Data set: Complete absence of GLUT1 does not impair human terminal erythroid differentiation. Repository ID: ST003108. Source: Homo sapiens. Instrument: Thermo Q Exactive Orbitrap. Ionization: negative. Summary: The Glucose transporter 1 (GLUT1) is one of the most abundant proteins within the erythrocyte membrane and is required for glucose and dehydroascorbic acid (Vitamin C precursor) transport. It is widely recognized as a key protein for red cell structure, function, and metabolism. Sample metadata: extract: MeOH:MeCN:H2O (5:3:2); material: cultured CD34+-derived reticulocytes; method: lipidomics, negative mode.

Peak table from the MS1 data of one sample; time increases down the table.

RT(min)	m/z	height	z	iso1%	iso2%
0.62	405.2646	2.8e4	-	-	-
0.62	243.1600	2.1e4	-	-	-
0.62	311.1866	2.1e4	-	-	-
0.62	182.0086	1.4e4	-	-	-
0.62	227.1286	1.4e4	-	-	-
0.62	875.1457	1.4e4	-	-	-
0.62	289.0332	1.2e4	-	-	-
0.62	212.9099	1.2e4	-	-	-
0.62	226.9941	1.1e4	-	-	-
0.63	291.1602	6.3e4	-	-	-
0.63	201.9037	3.4e4	-	-	-
0.63	253.0974	2.5e4	-	-	-
0.63	160.0506	1.3e4	-	-	-
0.63	182.9495	1.2e4	-	-	-
0.64	391.1739	2.8e4	-	-	-
0.64	187.1332	2.5e4	-	-	-
0.64	206.9054	2.4e4	-	-	-
0.64	195.1019	1.6e4	-	-	-
0.64	220.1462	1.2e4	-	-	-
0.64	209.1541	4.5e4	-	-	-
0.65	260.1405	1.4e4	-	-	-
0.66	141.0111	1.7e4	-	-	-
0.66	251.1288	1.4e4	-	-	-
0.66	167.0703	1.1e4	-	-	-
0.67	179.0928	2.2e4	-	-	-
0.67	195.0769	1.3e4	-	-	-
0.67	286.1662	1.2e4	-	-	-
0.68	252.1355	1.6e4	-	-	-
0.68	193.8542	1.2e4	-	-	-
0.69	204.9033	5.4e4	-	-	-
0.69	202.9026	3.7e4	-	-	-
0.69	156.8937	7.1e4	-	-	-
0.69	200.9030	2.0e4	-	-	-
0.70	268.9830	5.1e4	-	-	-
0.70	255.1349	3.1e4	-	-	-
0.70	405.0907	2.3e4	-	-	-
0.70	204.9398	1.7e4	-	-	-
0.70	142.0498	1.6e4	-	-	-
0.70	436.2057	1.5e4	-	-	-
0.70	190.8550	1.4e4	-	-	-
0.70	621.9292	1.3e4	-	-	-
0.71	285.1193	1.6e5	-	-	-
0.71	201.0656	1.4e5	-	-	-
0.71	319.0696	1.4e5	-	-	-
0.71	320.0683	1.3e5	-	-	-
0.71	301.0969	1.1e5	-	-	-
0.71	389.1171	6.1e4	-	-	-
0.71	211.0944	5.6e4	-	-	-
0.71	325.1786	4.0e4	-	-	-
0.71	203.0626	3.9e4	-	-	-
0.71	367.1222	3.6e4	-	-	-
0.71	263.0665	3.5e4	-	-	-
0.71	402.0701	3.0e4	-	-	-
0.71	158.0813	2.7e4	-	-	-
0.71	296.0229	2.4e4	-	-	-
0.71	203.9040	2.2e4	-	-	-
0.71	131.0701	2.1e4	-	-	-
0.71	265.1033	1.7e4	-	-	-
0.71	312.9730	1.6e4	-	-	-
0.71	173.0711	1.6e4	-	-	-
0.71	218.0931	1.6e4	-	-	-
0.71	154.1055	1.5e4	-	-	-
0.71	224.1036	1.4e4	-	-	-
0.71	223.1195	1.3e4	-	-	-
0.71	307.1139	1.5e5	1	11	-
0.71	125.0707	7.3e4	-	-	-
0.71	321.0643	5.6e4	-	-	-
0.71	391.2078	5.0e4	-	-	-
0.71	139.0865	4.2e4	-	-	-
0.71	201.1489	4.0e4	-	-	-
0.71	211.1445	3.5e4	-	-	-
0.71	159.0666	2.9e4	-	-	-
0.71	323.0880	2.8e4	-	-	-
0.71	287.1168	2.7e4	-	-	-
0.71	139.0500	2.4e4	-	-	-
0.71	228.0848	2.2e4	-	-	-
0.71	401.0727	2.2e4	-	-	-
0.71	213.9078	2.1e4	-	-	-
0.71	156.0655	2.1e4	-	-	-
0.71	243.1245	1.9e4	-	-	-
0.71	249.1355	1.9e4	-	-	-
0.71	267.1714	1.8e4	-	-	-
0.71	219.1134	1.7e4	-	-	-
0.71	216.1137	1.6e4	-	-	-
0.71	182.1177	1.6e4	-	-	-
0.71	1176.1786	1.6e4	-	-	-
0.71	308.1616	1.4e4	-	-	-
0.71	299.1864	1.2e4	-	-	-
0.72	150.0661	1.3e5	-	-	-
0.72	130.0398	6.9e4	-	-	-
0.72	165.0659	5.2e4	-	-	-
0.72	179.0817	4.4e4	-	-	-
0.72	193.0975	3.9e4	-	-	-
0.72	152.0705	3.2e4	-	-	-
0.72	198.9048	3.1e4	-	-	-
0.72	250.1196	3.1e4	-	-	-
0.72	177.1024	3.1e4	-	-	-
0.72	262.1560	3.0e4	-	-	-
0.72	186.1128	2.9e4	-	-	-
0.72	180.0769	2.8e4	-	-	-
